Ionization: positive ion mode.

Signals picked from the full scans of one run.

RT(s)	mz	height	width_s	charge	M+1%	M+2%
858	615.407	1.1e2	5	-	-	-
858	263.238	9.2e1	5	-	-	-
859	599.409	2.3e2	5	-	-	-
859	616.411	1.5e2	4	-	-	-
859	633.413	2.1e2	5	1	54	-
873	763.460	1.1e2	8	1	41	-
877	256.264	3.3e2	5	1	19	-
878	507.265	1.2e2	5	-	-	-
879	659.294	1.5e2	4	-	-	-
880	637.306	6.0e2	3	1	36	-
880	682.365	1.4e2	3	-	-	-
880	654.331	1.0e2	3	-	-	-
880	447.249	7.6e2	31	1	28	-
880	529.388	3.2e2	6	1	33	-
880	727.485	9.4e1	14	-	-	-
881	731.435	9.8e2	11	1	42	15
881	311.259	2.6e2	32	1	24	-
882	465.260	7.5e2	31	1	25	-
882	530.395	1.2e2	6	-	-	-
882	505.253	4.6e2	36	-	-	-
883	270.096	1.4e2	28	2	30	-
883	965.540	1.0e2	15	1	60	-
884	539.191	2.2e2	36	1	46	-
885	506.257	1.3e2	26	-	-	-
886	673.433	1.5e2	8	1	43	-
886	726.480	2.1e2	12	-	-	-
888	270.098	1.1e2	10	2	32	-
889	873.518	1.4e2	5	1	43	-
891	541.202	1.6e2	43	1	27	-
892	282.278	2.1e2	4	1	21	-
893	282.281	2.2e2	6	-	-	-
898	376.317	1.1e2	5	1	31	-
899	376.320	1.2e2	7	1	29	-
900	337.168	2.1e2	5	-	-	-
900	339.163	9.4e1	4	1	31	-
904	621.271	1.2e2	4	-	-	-
905	735.467	3.1e2	7	1	37	-
906	139.989	2.1e2	48	-	-	-
907	313.273	3.1e2	48	1	24	-
909	143.959	9.5e1	4	-	-	-
910	141.984	1.1e2	42	-	-	-
911	100.508	2.1e2	44	-	-	-
911	508.267	1.2e2	7	-	-	-
911	184.987	1.2e2	54	-	-	-
911	111.016	8.1e2	57	-	-	-
913	112.014	4.4e2	50	-	-	-
914	829.508	1.3e2	6	1	49	-
915	589.243	9.3e1	6	1	41	-
916	143.961	1.2e2	57	-	-	-
916	507.269	4.4e2	37	1	29	-
918	593.274	5.5e2	3	1	40	14
920	111.520	1.5e2	47	-	-	-
939	937.585	1.5e2	11	-	-	-
940	571.395	1.1e2	3	-	-	-
947	395.219	1.7e2	3	-	-	-
951	711.466	1.7e2	3	1	37	-
957	284.291	6.5e2	4	1	25	-
957	285.298	1.7e2	4	-	-	-
961	367.284	3.4e2	3	1	32	-
961	293.284	1.6e2	5	-	-	-
961	349.273	9.8e1	3	-	-	-
962	310.294	1.9e3	2	-	-	-
962	311.310	8.5e2	5	1	20	-
971	336.323	7.5e2	4	1	28	-
971	319.298	1.9e2	5	1	23	-
979	607.290	1.5e2	3	-	-	-
985	610.185	1.2e2	6	1	58	47
999	413.261	1.4e3	4	-	-	-
999	391.281	5.5e2	3	1	29	-
999	414.271	4.6e2	4	1	22	-
999	803.545	3.5e2	3	1	49	-
1000	101.071	1.5e2	67	-	-	-
1000	149.025	1.3e2	5	-	-	-
1001	393.297	3.6e2	4	1	29	-
1008	536.169	1.4e2	6	1	53	49
1011	580.581	9.5e1	9	-	-	-
1018	957.552	1.5e2	5	1	50	-
1019	675.673	1.6e3	3	1	53	12
1019	338.875	1.2e3	3	-	-	-
1019	339.137	4.9e2	2	-	-	-
1019	338.776	4.9e2	3	-	-	-
1019	340.031	4.7e2	3	-	-	-
1019	339.888	3.1e2	3	-	-	-
1019	406.328	2.7e2	4	-	-	-
1019	339.656	2.1e2	3	-	-	-
1019	228.197	1.8e2	5	-	-	-
1019	360.326	1.6e2	4	-	-	-
1019	340.165	1.4e2	4	-	-	-
1019	339.513	1.3e2	3	-	-	-
1019	340.922	1.3e2	3	-	-	-
1019	697.655	1.2e2	3	1	68	-
1019	339.792	1.1e2	2	-	-	-
1020	959.569	7.4e2	7	1	55	21
1020	321.313	6.0e2	4	1	27	-
1020	250.176	5.0e2	4	1	18	-
1020	266.173	2.3e2	4	-	-	-
1020	228.194	1.8e2	5	-	-	-
1020	954.619	1.1e2	6	-	-	-
1021	312.326	3.0e2	4	1	26	-
1023	933.519	1.2e2	10	-	-	-
1024	604.572	9.3e1	4	-	-	-
1024	608.608	1.1e2	10	-	-	-
1025	441.297	3.2e2	16	-	-	-
1025	650.648	1.1e2	8	-	-	-
1026	419.315	1.7e2	13	-	-	-
1026	763.515	1.2e2	6	-	-	-
1026	750.520	4.4e2	6	1	59	17
1026	708.513	1.5e2	6	1	59	-
1026	686.442	1.3e2	5	1	29	-
1026	663.461	1.1e2	6	1	54	-
1026	648.638	1.0e2	11	1	57	-
1027	764.536	2.4e2	7	1	46	18
1027	663.452	1.1e2	6	1	51	-
1027	636.633	1.1e2	7	-	-	-
1028	442.302	9.8e1	15	-	-	-
1028	582.588	9.2e1	6	1	51	-
1031	646.619	9.5e1	30	-	-	-
1031	634.621	1.1e2	39	-	-	-
1032	618.599	9.6e1	5	-	-	-
1033	620.602	1.0e2	4	-	-	-
1035	592.576	1.1e2	31	-	-	-
1035	664.662	1.0e2	26	-	-	-
1035	636.635	1.3e2	38	-	-	-
1035	606.593	1.2e2	22	1	61	-
1035	594.591	1.2e2	17	-	-	-
1035	648.633	1.1e2	7	-	-	-
1035	604.577	1.1e2	16	-	-	-
1036	590.562	9.2e1	40	-	-	-
1038	622.622	1.1e2	23	-	-	-
1038	421.329	9.9e1	13	-	-	-
1038	616.563	9.5e1	4	-	-	-
1039	621.434	5.0e2	15	1	36	-
1039	580.578	1.1e2	43	-	-	-
1040	578.563	1.1e2	20	-	-	-
1040	618.591	1.0e2	40	1	62	-
1042	648.631	1.0e2	4	-	-	-
1044	610.615	1.0e2	28	1	36	-
1045	608.607	1.3e2	38	1	54	-
1046	797.517	5.2e3	3	1	49	13
1046	771.464	6.2e2	3	1	50	12
1046	792.562	5.1e2	3	-	-	-
1046	821.540	4.1e2	5	1	44	16
1046	731.433	3.9e2	3	1	45	18
1046	865.501	3.6e2	4	1	49	-
1046	691.404	3.4e2	2	1	36	11
1046	753.400	2.0e2	4	1	39	-
1046	613.488	1.9e2	2	-	-	-
1046	1021.649	1.6e2	4	1	62	24
1046	793.437	1.2e2	4	-	-	-
1046	833.465	1.1e2	3	1	53	-
1046	904.513	1.0e2	4	-	-	-
1047	1022.639	1.0e2	7	1	38	-
1047	650.649	1.1e2	19	-	-	-
1048	564.545	9.3e1	39	-	-	-
1048	662.646	9.7e1	12	-	-	-
1049	622.620	1.1e2	19	-	-	-
1050	634.624	1.2e2	8	1	62	-
1050	592.573	9.8e1	11	-	-	-
1050	578.564	9.2e1	6	-	-	-
1050	624.635	9.6e1	13	-	-	-
1051	620.609	1.1e2	13	1	65	-
1052	606.589	1.2e2	25	1	63	-
1052	594.593	1.1e2	30	-	-	-
1053	674.640	9.8e1	9	-	-	-
1056	171.184	3.0e2	3	-	-	-
1056	100.112	1.8e2	3	-	-	-
1056	144.982	3.0e2	6	-	-	-
1056	146.982	1.7e2	5	-	-	-
1056	103.957	1.0e2	5	-	-	-
1059	265.963	1.3e2	21	-	-	-
1060	226.952	3.3e2	13	-	-	-
1060	430.912	2.8e2	12	1	10	-
1060	158.965	1.8e2	14	-	-	-
1060	566.888	1.7e2	11	-	-	-
1061	498.900	1.5e2	11	-	-	-
1061	770.851	1.6e2	9	1	14	-
1062	702.864	1.8e2	11	1	18	-
1062	838.837	1.4e2	7	-	-	-
1062	906.820	1.1e2	10	-	-	-
1062	634.875	1.6e2	11	-	-	-
1062	362.926	1.6e2	12	-	-	-
1062	618.585	9.3e1	5	-	-	-
1063	634.620	1.0e2	9	1	66	-
1066	608.602	1.1e2	5	-	-	-
1066	636.636	1.0e2	6	-	-	-
1066	620.606	9.8e1	11	-	-	-
1066	622.611	9.5e1	4	-	-	-
1069	490.813	5.0e2	2	-	-	-
1069	449.789	3.0e2	2	-	-	-
1069	494.810	1.7e2	2	-	-	-
1069	491.810	1.3e2	2	-	-	-
1069	486.818	1.2e2	2	-	-	-
1069	149.954	2.5e2	2	-	-	-
1069	151.951	1.4e2	3	-	-	-
1069	115.966	1.3e2	3	-	-	-
1069	223.987	1.2e2	3	-	-	-
1069	102.031	9.9e1	3	-	-	-
1069	301.881	9.4e1	2	-	-	-
1070	284.909	1.2e2	2	-	-	-
1070	303.884	1.2e2	4	-	-	-
